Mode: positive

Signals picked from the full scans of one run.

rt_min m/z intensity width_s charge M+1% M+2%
5.94 540.612 4.7e4 10 - - -
5.94 229.143 3.8e4 27 - - -
5.94 368.228 3.2e4 15 - - -
5.97 223.133 3.3e5 8 - - -
5.97 171.138 3.1e5 6 - - -
5.97 333.191 2.3e5 6 - - -
5.97 420.223 2.3e5 5 - - -
5.97 295.165 2.1e5 5 - - -
5.97 193.122 1.7e5 8 - - -
5.97 382.207 1.0e5 5 - - -
5.97 500.270 9.8e4 11 - - -
5.97 185.117 8.8e4 16 - - -
5.97 165.091 6.1e4 14 - - -
5.97 464.206 6.1e4 6 - - -
5.97 273.169 4.7e4 23 - - -
5.97 626.216 4.7e4 9 - - -
5.97 248.113 4.3e4 17 - - -
5.97 579.040 3.4e4 10 - - -
5.97 392.191 3.3e4 13 - - -
5.97 308.207 2.9e4 7 - - -
5.99 345.154 3.3e5 7 - - -
5.99 632.175 2.9e5 6 - - -
5.99 281.159 2.6e5 7 1 13 -
5.99 258.194 2.1e5 6 - - -
5.99 366.177 1.9e5 6 - - -
5.99 516.229 1.7e5 6 - - -
5.99 398.202 1.4e5 15 - - -
5.99 335.091 1.4e5 9 - - -
5.99 164.566 8.8e4 6 - - -
5.99 229.107 7.5e4 9 - - -
5.99 298.186 6.2e4 6 - - -
5.99 436.218 6.1e4 6 - - -
5.99 313.113 4.8e4 6 - - -
5.99 259.081 4.3e4 6 - - -
5.99 180.540 3.9e4 6 - - -
5.99 349.724 3.3e4 10 - - -
6.01 180.086 4.6e5 7 - - -
6.01 247.117 3.5e5 9 1 16 -
6.01 223.117 3.4e5 8 - - -
6.01 287.110 3.1e5 7 - - -
6.01 129.138 3.1e5 8 - - -
6.01 177.666 2.9e5 8 2 20 -
6.01 204.226 1.7e5 7 - - -
6.01 118.447 1.4e5 10 - - -
6.01 172.554 1.0e5 7 - - -
6.01 367.251 8.5e4 6 - - -
6.01 279.243 8.0e4 7 - - -
6.01 112.112 7.2e4 10 - - -
6.01 204.086 6.6e4 10 - - -
6.01 289.086 6.2e4 7 - - -
6.01 133.101 5.5e4 10 - - -
6.01 199.096 5.0e4 11 - - -
6.01 393.139 4.6e4 7 - - -
6.01 102.115 4.4e4 10 - - -
6.01 451.290 4.3e4 8 - - -
6.01 579.270 4.1e4 11 - - -
6.01 181.559 3.5e4 8 - - -
6.01 107.085 3.2e4 8 - - -
6.04 589.362 3.4e5 5 - - -
6.04 621.239 2.1e5 7 - - -
6.04 756.329 1.8e5 5 - - -
6.04 677.323 1.8e5 5 - - -
6.04 310.235 1.7e5 5 - - -
6.04 435.183 1.6e5 7 - - -
6.04 554.312 1.5e5 5 - - -
6.04 310.186 1.3e5 7 - - -
6.04 147.044 1.2e5 7 - - -
6.04 772.324 1.1e5 5 1 40 -
6.04 189.127 9.2e4 5 - - -
6.04 146.053 8.4e4 8 - - -
6.04 607.261 7.9e4 13 - - -
6.04 289.091 7.2e4 5 - - -
6.04 188.868 3.9e4 48 - - -
6.06 352.160 4.6e5 7 - - -
6.06 197.081 4.0e5 7 - - -
6.06 348.215 3.2e5 8 2 31 -
6.06 755.297 3.0e5 6 - - -
6.06 524.234 2.6e5 6 1 32 -
6.06 505.155 2.4e5 6 - - -
6.06 562.328 2.3e5 6 - - -
6.06 179.070 2.3e5 7 - - -
6.06 177.054 2.3e5 7 - - -
6.06 173.081 2.1e5 6 - - -
6.06 161.148 1.9e5 10 2 23 -
6.06 519.171 1.7e5 6 - - -
6.06 177.164 1.5e5 11 - - -
6.06 127.112 1.4e5 7 - - -
6.06 307.175 1.3e5 6 - - -
6.06 336.155 1.2e5 6 - - -
6.06 322.186 1.2e5 6 - - -
6.06 818.359 1.2e5 6 - - -
6.06 289.164 1.2e5 7 - - -
6.06 137.060 1.0e5 8 - - -
6.06 381.115 1.0e5 6 - - -
6.06 428.176 9.7e4 10 - - -
6.06 487.144 9.2e4 6 - - -
6.06 155.070 9.0e4 6 - - -
6.06 125.096 7.7e4 10 - - -
6.06 579.354 5.9e4 19 - - -
6.06 579.319 4.9e4 37 - - -
